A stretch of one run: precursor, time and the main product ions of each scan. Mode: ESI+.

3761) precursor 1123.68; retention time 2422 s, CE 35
strong (>30%): 1065.62
medium (5-30%): 994.58 1105.67

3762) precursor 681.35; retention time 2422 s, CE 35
strong (>30%): 453.22 469.26

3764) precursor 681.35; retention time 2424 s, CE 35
strong (>30%): 453.24 469.23

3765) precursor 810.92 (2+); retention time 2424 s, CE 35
strong (>30%): 680.07 736.57
medium (5-30%): 666.07 722.40 723.07 788.13 793.29 1065.47 1164.55 1165.62

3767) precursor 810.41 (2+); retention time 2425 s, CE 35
strong (>30%): 680.06 736.37 737.11 788.17
medium (5-30%): 666.11 722.45 793.29 1164.53 1165.55 1221.59

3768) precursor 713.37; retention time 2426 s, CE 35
strong (>30%): 453.23 501.27

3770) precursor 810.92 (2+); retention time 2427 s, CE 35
strong (>30%): 736.57
medium (5-30%): 666.07 679.82 680.46 722.63 737.47 788.14 793.61 1164.54 1165.56

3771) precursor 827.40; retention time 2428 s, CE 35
strong (>30%): 615.31
medium (5-30%): 453.27 665.36 711.27

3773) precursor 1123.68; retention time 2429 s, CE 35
strong (>30%): 1065.61
medium (5-30%): 994.60 1105.66

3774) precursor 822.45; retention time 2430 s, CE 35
strong (>30%): 463.31 553.61 607.31 668.57 682.28 804.57 812.76
medium (5-30%): 683.07 769.28 813.63

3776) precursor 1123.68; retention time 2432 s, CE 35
strong (>30%): 1065.63
medium (5-30%): 994.68 1105.69
weak (<5%): 1037.65

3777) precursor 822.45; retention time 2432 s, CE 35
strong (>30%): 463.30 553.67 607.30 682.59 739.69 804.66 812.79
medium (5-30%): 733.52 769.25 813.49

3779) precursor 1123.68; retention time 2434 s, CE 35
strong (>30%): 1065.63
medium (5-30%): 994.60 1105.65

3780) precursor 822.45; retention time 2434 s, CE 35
strong (>30%): 463.40 553.50 607.28 668.60 682.55 739.15 769.15 804.32 812.79 813.58

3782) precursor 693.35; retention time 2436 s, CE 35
strong (>30%): 465.29 469.21

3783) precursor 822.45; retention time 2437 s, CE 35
strong (>30%): 553.57 607.26 668.62 682.66 804.58 812.75 813.65
medium (5-30%): 463.33 738.99 769.17

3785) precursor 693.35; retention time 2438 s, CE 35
strong (>30%): 465.28 469.24
medium (5-30%): 639.19
weak (<5%): 423.29 649.40

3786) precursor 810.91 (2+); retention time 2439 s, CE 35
strong (>30%): 680.08 736.36 736.99
medium (5-30%): 666.11 722.71 787.92 788.65 793.15 1164.53 1165.55

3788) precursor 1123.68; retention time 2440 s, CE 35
strong (>30%): 1065.66
medium (5-30%): 994.58 1105.65
weak (<5%): 1037.63

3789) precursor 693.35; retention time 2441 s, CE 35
strong (>30%): 465.25 469.24
medium (5-30%): 639.23 649.34
weak (<5%): 423.27

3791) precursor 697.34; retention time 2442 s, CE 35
strong (>30%): 453.27 457.22 469.23 553.36 567.33 568.23 595.37 637.28 651.35 679.33

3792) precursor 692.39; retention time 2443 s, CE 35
strong (>30%): 423.24 465.30 469.24 639.22
medium (5-30%): 269.24 355.26 477.32 495.37 621.30 657.14

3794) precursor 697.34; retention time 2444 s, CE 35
strong (>30%): 425.28 453.28 469.22 553.34 567.36 595.34 637.34 651.33 679.35
medium (5-30%): 385.35

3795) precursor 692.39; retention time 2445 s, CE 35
strong (>30%): 423.31 465.23 469.21 639.23
medium (5-30%): 269.26 477.24 495.21 621.35 649.23 657.10

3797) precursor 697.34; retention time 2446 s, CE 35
strong (>30%): 469.25 567.34 651.35
medium (5-30%): 373.21 385.22 453.25 553.30 595.32 637.48 679.33

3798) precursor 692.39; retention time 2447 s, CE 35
strong (>30%): 423.29 465.25 469.22 639.14
medium (5-30%): 283.12 477.27 495.39 621.34 649.42 656.98

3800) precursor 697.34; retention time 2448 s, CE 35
strong (>30%): 567.34 651.36
medium (5-30%): 373.12 425.28 453.29 469.33 553.31 595.37 637.38 679.31

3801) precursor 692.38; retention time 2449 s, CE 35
strong (>30%): 465.29 469.33 639.18
medium (5-30%): 269.34 423.30 477.42 495.24 649.43
weak (<5%): 531.39 621.31

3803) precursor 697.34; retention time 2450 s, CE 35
strong (>30%): 567.36 651.33
medium (5-30%): 385.26 453.32 469.24 553.35 595.34 637.44 679.32
weak (<5%): 484.25

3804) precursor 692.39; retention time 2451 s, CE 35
strong (>30%): 423.28 465.34 469.28 495.17 639.41
medium (5-30%): 269.26 477.42 621.38 638.80 649.50

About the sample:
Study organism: Eucommia ulmoides
MS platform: LTQ-FT (Thermo Fisher Scientific)
Sample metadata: isolate: KDRI2022_SE33_EU0001; tissue: leaf; organism: Eucommia ulmoides
Project: Eucommia ulmoides leaf metabolite analysis
Accession: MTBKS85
